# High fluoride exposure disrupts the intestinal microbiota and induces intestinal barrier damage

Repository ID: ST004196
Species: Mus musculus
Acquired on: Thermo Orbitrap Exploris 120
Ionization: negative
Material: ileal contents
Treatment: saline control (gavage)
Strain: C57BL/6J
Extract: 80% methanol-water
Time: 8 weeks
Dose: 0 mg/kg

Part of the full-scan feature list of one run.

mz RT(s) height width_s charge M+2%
199.8046 449 6.6e5 3 - -
287.7752 449 4.9e5 3 - -
262.8505 449 4.5e5 6 - -
305.1241 449 1.3e6 10 - -
748.0844 449 4.3e5 6 - -
91.0035 450 3.0e6 4 - -
407.7803 450 7.2e5 7 1 -
279.6138 450 5.4e5 10 - -
163.8970 450 2.3e6 7 - -
362.7829 450 5.6e5 8 - -
121.9043 450 4.6e5 8 - -
119.9073 450 1.5e6 7 - -
165.8941 450 8.1e5 8 - -
287.6113 450 7.9e5 4 2 -
294.6008 451 1.1e6 3 2 -
286.6033 451 5.3e5 7 2 -
118.9325 451 5.1e5 2 - -
91.0035 451 3.4e6 1 1 -
334.8627 451 4.8e5 9 - -
336.8580 451 3.6e6 13 - -
207.9938 451 7.1e5 5 - -
188.9327 451 6.4e5 16 - -
102.9486 452 8.4e5 15 - -
316.6321 452 6.7e5 12 - -
482.7884 452 6.2e5 8 1 -
694.1649 452 1.9e6 7 1 27
305.6258 452 4.9e5 10 - -
297.1096 452 4.7e5 5 - -
117.9284 452 3.7e6 2 - -
208.0771 452 1.2e6 9 - -
199.9963 452 6.4e5 4 2 -
639.2978 452 4.7e5 6 1 -
616.2225 452 3.9e5 5 1 -
656.7135 452 6.1e5 7 1 -
511.7916 453 6.5e5 9 - -
180.8993 453 9.4e5 16 - -
326.8292 454 6.6e5 12 - -
348.8584 454 4.4e5 8 - -
308.8641 454 5.0e5 11 - -
453.7855 455 5.2e5 17 - -
132.8676 456 6.7e5 7 - -
134.8649 456 5.3e5 8 - -
206.9724 457 6.5e5 14 - -
146.9383 458 3.1e6 9 - -
187.8608 458 4.3e5 9 - -
75.0086 460 1.1e6 17 - -
75.0086 462 1.0e6 3 - -
96.9599 465 6.5e5 9 - -
89.0242 468 2.4e6 21 - -
75.0086 470 1.1e6 6 - -
75.0086 472 1.2e6 4 - -
96.9599 473 1.1e6 8 - -
87.0086 476 1.1e6 25 - -
96.9599 478 1.2e6 2 - -
